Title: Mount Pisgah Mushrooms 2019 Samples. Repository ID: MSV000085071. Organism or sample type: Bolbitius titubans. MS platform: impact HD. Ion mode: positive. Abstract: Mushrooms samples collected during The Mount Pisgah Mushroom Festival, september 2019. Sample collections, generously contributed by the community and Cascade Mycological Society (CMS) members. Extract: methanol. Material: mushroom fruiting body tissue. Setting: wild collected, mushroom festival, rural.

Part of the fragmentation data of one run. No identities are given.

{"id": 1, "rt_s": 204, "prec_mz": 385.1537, "mz_array": [91.0234, 95.0559, 110.0409, 117.0274, 119.0586, 127.0107, 131.0217, 133.0757, 137.0335, 163.0521, 181.0286, 191.0489, 331.1985, 385.1535], "intensity_array": [36, 38, 41, 64, 37, 35, 49, 35, 65, 34, 54, 47, 35, 100]}

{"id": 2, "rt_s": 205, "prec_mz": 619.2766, "mz_array": [285.1107, 406.1689, 408.1849, 409.1896, 452.1768, 453.1806, 477.9854, 482.1885, 483.1914, 540.0037, 558.0158, 589.2646, 591.2786, 619.2766], "intensity_array": [10, 10, 26, 7, 100, 28, 9, 71, 23, 23, 8, 15, 7, 51]}

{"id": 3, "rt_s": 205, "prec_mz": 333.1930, "mz_array": [91.0240, 107.0560, 119.0573, 137.0344, 147.0577, 171.0691, 187.0664, 198.0813, 231.0392, 247.1066, 255.0939, 313.0578, 313.1239, 333.1926], "intensity_array": [13, 13, 11, 11, 11, 26, 26, 10, 12, 12, 13, 14, 16, 100]}

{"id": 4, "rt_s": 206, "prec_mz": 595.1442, "mz_array": [119.0220, 147.0197, 148.0232, 165.0319, 287.0417, 288.0459, 291.0736], "intensity_array": [6, 100, 11, 4, 33, 5, 6]}

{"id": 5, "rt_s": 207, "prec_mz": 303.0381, "mz_array": [136.9999, 152.9944, 164.9967, 166.0017, 173.0385, 181.0293, 201.0342, 229.0327, 230.0357, 247.0434, 257.0299, 274.0340, 285.0263, 303.0377], "intensity_array": [6, 14, 6, 3, 2, 14, 5, 13, 3, 2, 10, 3, 3, 100]}

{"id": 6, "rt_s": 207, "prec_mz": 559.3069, "mz_array": [86.0650, 107.0576, 121.0725, 127.0133, 137.0347, 145.0779, 207.0856, 343.1646, 497.3038, 498.3096, 556.2794, 557.2107, 557.2896, 559.3059], "intensity_array": [9, 6, 6, 12, 7, 6, 5, 6, 20, 6, 10, 6, 60, 100]}

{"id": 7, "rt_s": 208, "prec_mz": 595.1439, "mz_array": [89.0286, 119.0234, 127.0138, 133.0594, 147.0200, 148.0231, 207.0848, 287.0416, 288.0440, 291.0746, 315.1247, 592.2728, 593.2596, 593.2904], "intensity_array": [5, 8, 4, 6, 100, 11, 4, 52, 7, 7, 6, 5, 7, 8]}

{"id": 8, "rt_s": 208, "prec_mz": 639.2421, "mz_array": [159.0187, 189.0307, 190.0385, 293.2007, 305.1021, 347.0638, 398.1626, 414.1578, 415.1611, 441.1806, 468.1712, 636.3142, 637.3052, 639.2459], "intensity_array": [33, 35, 29, 24, 23, 23, 35, 100, 38, 21, 39, 23, 25, 80]}

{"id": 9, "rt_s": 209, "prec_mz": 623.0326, "mz_array": [147.0195, 148.0229, 291.0717, 317.0544, 393.9623, 413.9696, 415.9655, 455.9824, 475.9885, 477.9844, 540.0037, 558.0139, 620.2711, 623.0313], "intensity_array": [100, 8, 7, 44, 14, 11, 8, 14, 16, 28, 81, 26, 8, 93]}

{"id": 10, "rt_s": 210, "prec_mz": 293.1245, "mz_array": [143.0617, 158.0485, 159.0560, 171.0591, 172.0662, 173.0739, 186.0833, 187.0901, 201.1079, 202.1114, 229.1053, 230.1092, 247.1171, 248.1206], "intensity_array": [3, 6, 5, 5, 10, 16, 29, 5, 91, 15, 100, 14, 35, 4]}

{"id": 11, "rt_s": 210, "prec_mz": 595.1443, "mz_array": [119.0219, 127.0123, 147.0197, 148.0236, 287.0421, 288.0466, 291.0726, 430.2262, 438.2022, 593.2514, 593.2882, 593.3171], "intensity_array": [6, 2, 100, 8, 68, 13, 3, 2, 2, 4, 3, 3]}

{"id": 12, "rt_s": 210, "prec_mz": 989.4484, "mz_array": [382.1994, 426.1956, 427.2029, 456.2080, 457.2100, 458.2173, 482.1872, 483.1898, 619.2792, 959.4390, 989.4445], "intensity_array": [2, 16, 3, 100, 22, 5, 20, 4, 2, 2, 76]}

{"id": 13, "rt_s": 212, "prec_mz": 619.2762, "mz_array": [382.2050, 383.2079, 393.9657, 426.1961, 427.1996, 455.9821, 456.2079, 457.2108, 477.9852, 482.1888, 540.0040, 558.0169, 617.3520, 619.2758], "intensity_array": [44, 11, 7, 84, 23, 7, 100, 29, 13, 9, 35, 11, 8, 27]}

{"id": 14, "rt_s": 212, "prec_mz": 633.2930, "mz_array": [127.0120, 137.0336, 235.0904, 305.0999, 398.1629, 424.1418, 466.1902, 467.1942, 468.1724, 496.2078, 497.2041, 631.2805, 631.3683, 633.2889], "intensity_array": [26, 20, 33, 42, 31, 25, 88, 33, 51, 44, 20, 20, 100, 49]}

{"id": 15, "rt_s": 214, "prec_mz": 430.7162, "mz_array": [86.0645, 119.0580, 127.0136, 137.0347, 138.1037, 149.0363, 149.0719, 177.0671, 226.1149, 233.1355, 359.2133, 373.2140, 428.2263, 429.1884], "intensity_array": [97, 60, 68, 48, 90, 100, 65, 48, 62, 70, 74, 80, 46, 67]}

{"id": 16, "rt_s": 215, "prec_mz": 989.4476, "mz_array": [271.0848, 315.1204, 426.1961, 427.1996, 452.3070, 456.2075, 457.2143, 482.1873, 483.1823, 575.2867, 577.2090, 637.2305, 638.2291, 989.4468], "intensity_array": [5, 4, 12, 4, 5, 91, 26, 15, 6, 4, 3, 6, 4, 100]}

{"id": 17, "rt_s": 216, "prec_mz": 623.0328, "mz_array": [331.9438, 393.9624, 413.9711, 415.9660, 455.9823, 456.2076, 457.2153, 475.9878, 477.9855, 540.0027, 541.0045, 558.0159, 621.2951, 623.0313], "intensity_array": [9, 17, 10, 12, 13, 11, 8, 15, 34, 81, 8, 25, 9, 100]}

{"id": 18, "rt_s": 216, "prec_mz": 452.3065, "mz_array": [95.0302, 110.0427, 111.0474, 121.0733, 156.0533, 157.0562, 189.0723, 217.0786, 269.0791, 301.1066, 406.2982, 407.3001, 408.3099, 452.3069], "intensity_array": [7, 60, 5, 6, 44, 7, 5, 20, 7, 17, 43, 14, 6, 100]}

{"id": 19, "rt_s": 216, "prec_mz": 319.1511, "mz_array": [117.0421, 119.0570, 131.0593, 132.0570, 145.0768, 159.0951, 171.0941, 199.0899, 204.0838, 259.1267, 260.1310, 261.1322, 317.1615, 319.1490], "intensity_array": [3, 3, 5, 3, 3, 3, 3, 6, 3, 100, 13, 3, 7, 23]}

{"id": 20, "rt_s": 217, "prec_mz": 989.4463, "mz_array": [315.1235, 426.1974, 427.1919, 456.2072, 457.2105, 458.2130, 482.1895, 483.1909, 509.1872, 575.2849, 597.2726, 607.2098, 608.2170, 989.4456], "intensity_array": [10, 18, 3, 92, 29, 5, 24, 9, 5, 7, 4, 9, 3, 100]}

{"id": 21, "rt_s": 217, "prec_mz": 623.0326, "mz_array": [331.9428, 351.9509, 393.9622, 413.9685, 415.9673, 427.1974, 455.9818, 475.9890, 477.9835, 540.0034, 541.0060, 558.0147, 621.3293, 623.0308], "intensity_array": [12, 8, 15, 10, 11, 9, 15, 16, 31, 81, 9, 25, 11, 100]}

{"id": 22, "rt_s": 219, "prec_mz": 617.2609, "mz_array": [122.0690, 382.2058, 383.2091, 393.9613, 426.1960, 427.2005, 456.2074, 457.2100, 477.9848, 540.0046, 558.0163, 587.2479, 588.2500, 617.2607], "intensity_array": [16, 47, 14, 15, 100, 31, 58, 22, 22, 60, 19, 36, 17, 64]}

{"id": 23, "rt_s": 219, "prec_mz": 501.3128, "mz_array": [95.0553, 123.0905, 127.0112, 133.0749, 135.0899, 176.0130, 293.0811, 317.1625, 401.2190, 443.2384, 483.3037, 484.3034, 499.2841, 501.3138], "intensity_array": [3, 3, 3, 2, 3, 3, 3, 3, 3, 3, 7, 3, 20, 100]}

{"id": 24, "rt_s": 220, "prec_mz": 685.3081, "mz_array": [119.0586, 121.0732, 127.0126, 128.0157, 133.0742, 159.0931, 161.1092, 189.1436, 217.1408, 235.1519, 361.1876, 379.2020, 622.0247, 683.4189], "intensity_array": [17, 12, 100, 12, 12, 11, 15, 22, 13, 10, 14, 10, 18, 24]}

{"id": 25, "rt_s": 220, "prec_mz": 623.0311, "mz_array": [331.9443, 393.9630, 413.9705, 415.9666, 452.1766, 455.9813, 466.1908, 475.9907, 477.9850, 484.2041, 540.0031, 558.0139, 621.3154, 623.0313], "intensity_array": [8, 15, 9, 11, 19, 12, 14, 14, 32, 12, 83, 27, 9, 100]}

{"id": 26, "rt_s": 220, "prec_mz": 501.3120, "mz_array": [127.0117, 133.0740, 147.0908, 161.1100, 171.0951, 173.1112, 233.0972, 317.1624, 443.2402, 445.2506, 483.3035, 484.3083, 499.2843, 501.3140], "intensity_array": [3, 3, 3, 2, 2, 2, 3, 2, 4, 3, 8, 2, 28, 100]}

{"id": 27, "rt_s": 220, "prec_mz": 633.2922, "mz_array": [122.0695, 305.1015, 313.1060, 314.1133, 341.1025, 342.1093, 371.1139, 373.1308, 374.1342, 375.1368, 398.1609, 468.1724, 601.2639, 631.3593], "intensity_array": [4, 2, 7, 3, 30, 10, 2, 100, 23, 3, 2, 4, 3, 3]}

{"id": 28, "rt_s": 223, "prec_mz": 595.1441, "mz_array": [96.9985, 119.0217, 131.0236, 147.0197, 148.0235, 165.0320, 207.1561, 287.0414, 288.0451, 289.0460, 303.0378, 592.3685, 593.2470, 593.3476], "intensity_array": [2, 4, 7, 61, 6, 5, 3, 100, 17, 3, 9, 2, 2, 13]}

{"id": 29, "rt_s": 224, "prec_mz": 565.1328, "mz_array": [107.0572, 119.0212, 131.0236, 147.0197, 148.0231, 165.0321, 167.0500, 247.1175, 279.0712, 287.0421, 288.0457, 563.3023], "intensity_array": [3, 2, 3, 100, 15, 6, 4, 2, 12, 39, 8, 8]}

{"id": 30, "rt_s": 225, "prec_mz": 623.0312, "mz_array": [147.0200, 315.1119, 317.0560, 351.9507, 393.9612, 413.9702, 415.9629, 455.9827, 475.9885, 477.9858, 540.0048, 541.0077, 558.0148, 623.0328], "intensity_array": [13, 10, 15, 9, 17, 16, 9, 15, 17, 35, 90, 12, 29, 100]}

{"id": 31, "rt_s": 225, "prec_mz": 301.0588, "mz_array": [95.0543, 99.0156, 119.0574, 121.0751, 131.0590, 145.0748, 147.0897, 167.0124, 187.0905, 258.0384, 259.0390, 286.0353, 287.0364, 301.0580], "intensity_array": [5, 4, 5, 4, 4, 5, 4, 14, 4, 20, 5, 65, 6, 100]}

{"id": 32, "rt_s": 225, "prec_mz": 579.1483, "mz_array": [103.0251, 131.0232, 132.0265, 275.0769, 287.0420, 288.0455, 289.0463], "intensity_array": [10, 78, 9, 3, 100, 17, 2]}

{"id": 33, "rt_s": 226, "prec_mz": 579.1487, "mz_array": [103.0250, 131.0230, 132.0266, 275.0774, 287.0416, 288.0451, 577.3281], "intensity_array": [8, 82, 9, 5, 100, 16, 2]}

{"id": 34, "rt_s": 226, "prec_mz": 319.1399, "mz_array": [145.0785, 152.9948, 163.0156, 181.0288, 229.0320, 257.0325, 259.1161, 259.1541, 274.0315, 285.0229, 302.0303, 303.0343, 317.0544, 317.1784], "intensity_array": [10, 21, 25, 39, 10, 12, 32, 11, 17, 28, 61, 13, 100, 14]}

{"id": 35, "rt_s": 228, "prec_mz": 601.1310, "mz_array": [131.0230, 287.0419, 308.0178, 309.0251, 310.0280, 315.0720, 316.0771, 324.9924, 342.9999, 361.0137, 379.0208, 599.0837, 599.3584, 601.1309], "intensity_array": [17, 10, 15, 17, 3, 34, 6, 3, 3, 8, 5, 3, 5, 100]}

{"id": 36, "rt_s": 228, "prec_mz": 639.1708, "mz_array": [103.0256, 131.0230, 132.0258, 149.0358, 275.0778, 287.0407, 293.0898, 347.0663, 348.0701, 452.1768, 468.1707, 484.2048, 636.3766, 637.3254], "intensity_array": [8, 100, 10, 5, 7, 5, 4, 96, 16, 3, 3, 5, 3, 3]}

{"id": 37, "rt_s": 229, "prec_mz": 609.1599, "mz_array": [103.0257, 127.0119, 131.0232, 132.0259, 147.0196, 149.0352, 275.0777, 287.0421, 317.0540, 318.0580, 319.0632, 353.2195, 607.3489], "intensity_array": [8, 3, 80, 13, 4, 6, 10, 5, 100, 19, 4, 5, 5]}

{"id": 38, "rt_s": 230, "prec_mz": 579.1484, "mz_array": [103.0257, 127.0126, 131.0231, 132.0267, 149.0349, 275.0773, 287.0411, 288.0441, 353.2205, 363.2156, 375.0778, 391.2467, 517.3096, 577.3526], "intensity_array": [8, 6, 100, 11, 7, 9, 98, 14, 6, 4, 5, 8, 6, 48]}

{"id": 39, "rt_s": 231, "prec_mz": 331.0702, "mz_array": [181.0301, 245.0286, 273.0247, 287.0393, 288.0473, 301.0220, 302.0264, 315.0382, 316.0459, 317.0492, 318.0522, 331.0702], "intensity_array": [3, 6, 6, 3, 5, 21, 3, 22, 100, 17, 4, 40]}

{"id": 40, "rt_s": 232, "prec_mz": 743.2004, "mz_array": [84.9954, 112.9953, 113.9985, 115.0113, 147.0182, 197.0244, 213.0211, 245.0495, 246.0525, 287.0418, 288.0429, 293.0667, 325.0964, 741.4557], "intensity_array": [3, 100, 7, 7, 3, 16, 5, 54, 8, 15, 3, 3, 6, 4]}

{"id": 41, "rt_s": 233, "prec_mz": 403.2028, "mz_array": [123.0153, 133.0739, 143.0594, 159.0943, 219.0815, 243.1190, 285.1690, 303.1458, 325.1655, 343.1785, 344.1815, 345.1964, 401.2255, 403.2014], "intensity_array": [3, 3, 3, 5, 4, 11, 20, 6, 6, 100, 22, 19, 11, 42]}

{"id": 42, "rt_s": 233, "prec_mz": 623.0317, "mz_array": [331.9417, 333.0490, 393.9622, 413.9696, 415.9636, 455.9843, 458.2219, 466.1903, 475.9886, 477.9848, 540.0041, 541.0054, 558.0152, 623.0307], "intensity_array": [8, 6, 19, 8, 10, 13, 9, 7, 16, 30, 90, 11, 31, 100]}

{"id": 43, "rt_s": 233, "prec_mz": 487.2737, "mz_array": [107.0569, 206.0823, 207.0914, 291.1556, 329.0914, 367.2185, 384.2438, 409.2350, 427.2491, 428.2500, 429.2550, 485.2449, 485.2876, 487.2701], "intensity_array": [5, 8, 7, 11, 26, 6, 9, 7, 100, 31, 15, 6, 12, 51]}

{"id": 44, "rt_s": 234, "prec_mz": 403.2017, "mz_array": [105.0410, 109.0727, 121.0739, 147.0908, 171.0965, 243.1192, 266.0418, 325.1661, 343.1780, 344.1815, 345.1941, 401.1923, 401.2253, 403.2015], "intensity_array": [4, 3, 4, 4, 3, 9, 5, 4, 100, 17, 7, 6, 8, 37]}

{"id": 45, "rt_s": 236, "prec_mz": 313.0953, "mz_array": [67.0191, 95.0184, 95.0546, 105.0412, 135.0184, 147.0922, 163.0162, 165.0325, 181.0293, 183.0448, 193.0296, 194.0349, 195.0447, 211.0412], "intensity_array": [2, 3, 2, 3, 3, 3, 38, 10, 7, 3, 100, 6, 4, 6]}

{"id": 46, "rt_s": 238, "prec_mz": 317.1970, "mz_array": [91.0246, 93.0379, 95.0562, 105.0401, 107.0565, 119.0561, 121.0779, 131.0596, 133.0766, 163.0912, 299.1821, 302.0266, 315.1765, 317.1978], "intensity_array": [6, 6, 10, 7, 8, 7, 6, 8, 5, 6, 9, 7, 5, 100]}

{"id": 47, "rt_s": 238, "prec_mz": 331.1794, "mz_array": [145.0408, 171.0588, 203.0871, 215.0891, 268.0607, 285.0631, 288.0499, 296.0589, 313.0588, 314.0651, 316.0449, 317.0481, 329.0923, 331.1777], "intensity_array": [9, 14, 59, 10, 14, 8, 30, 12, 33, 16, 69, 15, 100, 19]}

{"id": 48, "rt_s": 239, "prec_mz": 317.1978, "mz_array": [107.0565, 119.0576, 121.0739, 131.0598, 133.0752, 143.0616, 147.0934, 157.0779, 171.0931, 203.0891, 217.0999, 253.1793, 299.1901, 317.1960], "intensity_array": [6, 4, 6, 5, 5, 4, 5, 8, 6, 5, 6, 5, 4, 100]}

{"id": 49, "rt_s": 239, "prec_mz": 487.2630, "mz_array": [206.0730, 243.1218, 291.1423, 327.1811, 328.1883, 369.2347, 387.2054, 409.2284, 427.2391, 428.2442, 429.2504, 484.3047, 485.2865, 487.2637], "intensity_array": [4, 5, 4, 28, 7, 4, 7, 8, 100, 29, 9, 3, 11, 67]}

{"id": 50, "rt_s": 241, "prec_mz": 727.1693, "mz_array": [84.9969, 115.0109, 213.0208, 214.0253, 425.1165, 426.1190, 725.4270], "intensity_array": [5, 15, 100, 11, 24, 6, 4]}

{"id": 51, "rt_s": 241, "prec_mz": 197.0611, "mz_array": [91.0234, 109.0369, 123.0532, 137.0345, 165.0317, 166.0344], "intensity_array": [5, 15, 2, 3, 100, 12]}

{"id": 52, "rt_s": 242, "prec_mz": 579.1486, "mz_array": [103.0251, 131.0232, 132.0268, 287.0418, 288.0454, 289.0478, 389.0944, 390.0969, 417.0905], "intensity_array": [6, 44, 6, 100, 19, 3, 8, 2, 3]}

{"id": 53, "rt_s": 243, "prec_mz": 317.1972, "mz_array": [81.0382, 105.0419, 119.0582, 121.0738, 147.0927, 149.0733, 159.0948, 187.0537, 197.1128, 243.0844, 253.1806, 271.1852, 302.0284, 317.1978], "intensity_array": [11, 8, 11, 8, 8, 8, 8, 10, 8, 8, 13, 8, 8, 100]}

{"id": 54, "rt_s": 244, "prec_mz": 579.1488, "mz_array": [96.9985, 103.0249, 131.0234, 132.0268, 287.0417, 288.0456, 577.3485], "intensity_array": [3, 4, 39, 5, 100, 18, 3]}

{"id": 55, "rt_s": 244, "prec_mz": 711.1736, "mz_array": [84.9966, 115.0111, 147.0198, 213.0210, 214.0241, 425.1163, 426.1195], "intensity_array": [4, 13, 8, 100, 11, 28, 8]}

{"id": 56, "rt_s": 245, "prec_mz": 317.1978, "mz_array": [91.0244, 105.0412, 121.0735, 131.0577, 133.0745, 143.0634, 195.1137, 271.0487, 272.0541, 299.0414, 300.0501, 301.0535, 315.0745, 317.1958], "intensity_array": [4, 5, 3, 5, 3, 3, 3, 3, 8, 20, 100, 15, 37, 5]}

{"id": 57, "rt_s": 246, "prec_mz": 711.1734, "mz_array": [84.9967, 115.0112, 213.0210, 214.0246, 425.1162, 426.1198], "intensity_array": [5, 14, 100, 11, 24, 6]}

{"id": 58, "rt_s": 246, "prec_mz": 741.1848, "mz_array": [84.9967, 115.0111, 119.0223, 147.0196, 148.0234, 213.0206, 214.0256, 243.0485, 287.0418, 288.0450, 401.2588, 425.1155, 426.1194, 739.4442], "intensity_array": [3, 9, 3, 83, 10, 100, 11, 5, 21, 4, 4, 31, 8, 8]}

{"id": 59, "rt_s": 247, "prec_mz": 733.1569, "mz_array": [147.0189, 148.0210, 213.0213, 309.0242, 401.2591, 402.2620, 425.1180, 426.1203, 447.0990, 448.1011, 449.1052, 730.4188, 731.4174, 733.1510], "intensity_array": [15, 8, 52, 10, 49, 9, 16, 11, 100, 28, 11, 8, 6, 21]}

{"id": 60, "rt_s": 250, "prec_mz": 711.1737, "mz_array": [84.9967, 115.0112, 213.0210, 214.0245, 425.1165, 426.1197], "intensity_array": [6, 17, 100, 11, 21, 7]}

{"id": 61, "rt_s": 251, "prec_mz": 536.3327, "mz_array": [86.0647, 104.0783, 124.9729, 184.0527, 185.0555, 258.0972, 500.3112, 518.3210, 519.3256], "intensity_array": [3, 23, 5, 100, 5, 3, 5, 21, 8]}

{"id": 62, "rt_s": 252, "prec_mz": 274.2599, "mz_array": [70.0308, 88.0446, 95.0549, 102.0620, 106.0576, 107.0606, 119.0584, 212.2181, 230.2311, 256.2484, 257.2515, 274.2599], "intensity_array": [3, 8, 1, 3, 8, 1, 1, 1, 4, 19, 2, 100]}

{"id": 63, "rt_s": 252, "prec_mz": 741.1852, "mz_array": [84.9971, 112.9950, 115.0116, 131.0232, 147.0199, 213.0209, 214.0239, 287.0415, 303.0365, 425.1165, 426.1211, 737.5022, 738.5009, 739.4429], "intensity_array": [6, 4, 15, 4, 8, 100, 11, 7, 2, 26, 6, 3, 5, 6]}

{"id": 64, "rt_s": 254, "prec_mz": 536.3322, "mz_array": [104.0783, 105.0403, 119.0591, 124.9736, 129.0751, 147.0193, 156.0524, 159.0933, 173.1134, 184.0520, 185.0560, 518.3164, 533.3481, 534.3154], "intensity_array": [20, 5, 5, 6, 5, 15, 5, 7, 6, 100, 7, 6, 10, 13]}

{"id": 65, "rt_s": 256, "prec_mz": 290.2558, "mz_array": [74.0277, 88.0445, 118.0587, 122.0537, 242.2317, 243.2352, 272.2444, 290.2559], "intensity_array": [2, 21, 7, 3, 100, 14, 5, 39]}

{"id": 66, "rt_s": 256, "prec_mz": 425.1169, "mz_array": [91.0253, 93.0388, 96.9984, 109.0729, 119.0217, 119.0583, 147.0199, 148.0220, 213.0197, 243.0481, 283.2118, 286.2582, 361.0133, 379.0287], "intensity_array": [3, 3, 5, 3, 15, 3, 100, 14, 4, 5, 4, 3, 5, 4]}

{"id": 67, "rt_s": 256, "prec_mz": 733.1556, "mz_array": [147.0197, 148.0235, 169.0045, 184.0526, 187.0172, 243.0493, 283.0436, 309.0229, 425.1179, 431.1048, 447.0990, 448.1029, 449.1080, 733.1537], "intensity_array": [81, 5, 8, 5, 8, 20, 20, 4, 6, 4, 100, 26, 5, 33]}

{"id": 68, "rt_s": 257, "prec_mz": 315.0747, "mz_array": [136.9987, 138.0047, 166.0044, 181.0283, 244.0568, 245.0282, 271.0457, 272.0533, 283.0465, 299.0428, 300.0504, 301.0539, 313.0604, 315.0747], "intensity_array": [1, 1, 1, 2, 1, 1, 2, 4, 1, 11, 32, 5, 1, 100]}

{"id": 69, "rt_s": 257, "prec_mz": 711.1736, "mz_array": [96.9988, 119.0217, 147.0198, 148.0235, 213.0213, 243.0488, 244.0526, 425.1155], "intensity_array": [4, 2, 100, 11, 3, 18, 3, 7]}

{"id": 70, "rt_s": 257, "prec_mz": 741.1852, "mz_array": [96.9983, 119.0216, 147.0199, 148.0229, 213.0202, 243.0493, 244.0522, 287.0409, 425.1165, 426.1222, 737.5000, 738.5052, 739.4819], "intensity_array": [5, 3, 100, 10, 2, 22, 5, 3, 10, 2, 3, 6, 4]}

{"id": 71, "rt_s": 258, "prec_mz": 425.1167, "mz_array": [91.0233, 96.9991, 119.0221, 119.0575, 133.0759, 145.0771, 147.0198, 148.0229, 157.0762, 161.1094, 243.0503, 379.0231, 391.1794, 422.3382], "intensity_array": [4, 4, 11, 4, 4, 3, 100, 12, 5, 3, 4, 3, 4, 3]}

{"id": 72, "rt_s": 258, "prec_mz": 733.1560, "mz_array": [147.0198, 148.0242, 169.0042, 187.0161, 243.0466, 283.0446, 284.0500, 308.0169, 425.1173, 447.0993, 448.1025, 449.1057, 731.4277, 733.1542], "intensity_array": [57, 6, 9, 5, 11, 16, 4, 6, 4, 100, 27, 6, 6, 49]}

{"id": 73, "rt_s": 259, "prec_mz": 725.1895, "mz_array": [96.9985, 103.0249, 119.0212, 131.0232, 132.0266, 147.0198, 148.0231, 149.0355, 287.0417, 288.0448], "intensity_array": [3, 11, 2, 100, 10, 48, 5, 12, 68, 12]}

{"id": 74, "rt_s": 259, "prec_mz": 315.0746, "mz_array": [272.0540, 273.0579, 300.0508, 301.0544, 302.0561, 315.0748], "intensity_array": [39, 6, 100, 18, 3, 94]}

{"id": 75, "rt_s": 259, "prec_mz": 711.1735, "mz_array": [96.9978, 115.0118, 119.0216, 147.0198, 148.0231, 213.0208, 243.0489, 244.0534, 409.1215, 410.1247, 425.1165, 709.4598], "intensity_array": [5, 2, 3, 100, 11, 20, 18, 3, 6, 2, 6, 3]}

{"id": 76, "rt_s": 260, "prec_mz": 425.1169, "mz_array": [79.0223, 81.0382, 105.0403, 119.0211, 125.0703, 143.0622, 145.0742, 147.0195, 185.1130, 252.2157, 283.2131, 284.2173, 367.2147, 379.0243], "intensity_array": [7, 10, 9, 13, 12, 9, 8, 100, 8, 11, 48, 16, 9, 10]}

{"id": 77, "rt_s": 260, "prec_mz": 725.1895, "mz_array": [96.9984, 103.0248, 119.0222, 131.0231, 132.0262, 147.0196, 148.0230, 149.0353, 150.0391, 275.0771, 287.0416, 288.0454], "intensity_array": [4, 7, 3, 100, 11, 79, 8, 22, 3, 3, 73, 13]}

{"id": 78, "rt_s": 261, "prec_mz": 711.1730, "mz_array": [115.0111, 119.0580, 131.0222, 147.0197, 148.0252, 157.0794, 213.0203, 243.0508, 409.1211, 410.1234, 425.1212, 540.2967, 541.3054, 709.4677], "intensity_array": [16, 9, 9, 92, 15, 7, 100, 20, 45, 12, 9, 21, 7, 29]}

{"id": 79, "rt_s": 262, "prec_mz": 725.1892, "mz_array": [96.9984, 103.0248, 119.0220, 131.0231, 132.0265, 147.0198, 148.0231, 149.0355, 150.0392, 213.0203, 275.0777, 287.0417, 288.0452], "intensity_array": [5, 9, 4, 100, 11, 79, 8, 22, 3, 2, 2, 69, 11]}

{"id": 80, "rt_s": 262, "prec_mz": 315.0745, "mz_array": [121.0013, 229.0328, 257.0293, 271.0460, 272.0528, 299.0427, 300.0502, 301.0537, 302.0559, 315.0745], "intensity_array": [2, 4, 10, 8, 10, 16, 100, 14, 2, 34]}

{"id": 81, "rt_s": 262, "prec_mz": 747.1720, "mz_array": [115.0468, 131.0237, 133.0604, 147.0198, 173.0955, 191.1082, 297.0592, 308.0179, 309.0243, 315.0732, 461.1154, 462.1172, 728.3661, 747.1708], "intensity_array": [4, 7, 7, 12, 5, 4, 10, 5, 7, 5, 24, 6, 4, 100]}

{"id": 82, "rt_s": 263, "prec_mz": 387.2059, "mz_array": [98.9532, 110.0412, 120.0558, 121.0382, 135.0198, 184.9789, 196.9801, 199.1270, 327.1830, 328.1867, 329.1969, 360.0543, 385.2288, 387.2087], "intensity_array": [8, 6, 7, 5, 8, 6, 5, 5, 100, 15, 9, 15, 25, 10]}

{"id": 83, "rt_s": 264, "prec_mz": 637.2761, "mz_array": [98.9542, 154.9869, 172.9993, 211.0186, 229.0297, 234.9603, 247.0419, 290.9898, 311.2464, 312.2495, 313.2521, 447.2450], "intensity_array": [2, 18, 3, 3, 6, 4, 2, 3, 100, 23, 2, 2]}

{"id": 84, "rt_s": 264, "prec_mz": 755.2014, "mz_array": [96.9988, 103.0249, 119.0212, 131.0232, 132.0273, 147.0196, 148.0232, 149.0356, 317.0536, 318.0573, 387.2140, 751.4807, 752.4888, 753.4990], "intensity_array": [7, 7, 4, 100, 12, 87, 8, 26, 81, 15, 4, 5, 9, 23]}

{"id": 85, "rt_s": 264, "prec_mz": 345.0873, "mz_array": [259.0428, 287.0418, 300.0509, 301.0581, 302.0667, 315.0395, 316.0436, 329.0545, 330.0623, 331.0657, 332.0695, 345.0861], "intensity_array": [5, 9, 2, 4, 5, 15, 3, 17, 100, 16, 2, 53]}

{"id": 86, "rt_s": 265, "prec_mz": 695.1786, "mz_array": [84.9966, 115.0111, 131.0232, 147.0197, 213.0211, 214.0243, 409.1213, 410.1249], "intensity_array": [6, 17, 4, 5, 100, 10, 32, 9]}

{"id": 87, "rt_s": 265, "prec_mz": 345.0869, "mz_array": [259.0448, 287.0420, 301.0581, 302.0651, 315.0383, 316.0421, 329.0548, 330.0626, 331.0654, 332.0686, 345.0866], "intensity_array": [5, 10, 4, 4, 15, 2, 16, 100, 16, 3, 43]}

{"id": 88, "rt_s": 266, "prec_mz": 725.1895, "mz_array": [115.0107, 131.0229, 147.0197, 148.0233, 149.0347, 213.0210, 287.0416, 288.0443, 389.0933, 409.1211, 410.1252, 417.0864, 663.4200, 723.4477], "intensity_array": [8, 49, 100, 12, 9, 43, 55, 12, 6, 23, 8, 7, 7, 19]}

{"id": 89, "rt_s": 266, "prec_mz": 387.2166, "mz_array": [93.0394, 105.0397, 107.0212, 107.0555, 121.0718, 147.0912, 159.0929, 327.1891, 328.1934, 329.1979, 345.0862, 361.0126, 385.2269, 387.2156], "intensity_array": [5, 4, 4, 4, 5, 4, 6, 100, 13, 16, 5, 7, 14, 12]}

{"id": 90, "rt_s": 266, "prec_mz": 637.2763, "mz_array": [98.9542, 154.9872, 173.0009, 211.0181, 229.0312, 234.9600, 290.9893, 311.2470, 312.2501, 313.2545, 563.3741, 579.3658, 580.3693, 635.3975], "intensity_array": [4, 15, 3, 3, 5, 3, 3, 100, 22, 3, 6, 15, 4, 24]}

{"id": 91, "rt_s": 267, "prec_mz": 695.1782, "mz_array": [84.9970, 115.0113, 131.0240, 147.0195, 213.0211, 214.0248, 221.0793, 249.0745, 409.1212, 410.1250, 411.1292], "intensity_array": [5, 17, 2, 3, 100, 10, 2, 2, 46, 13, 2]}
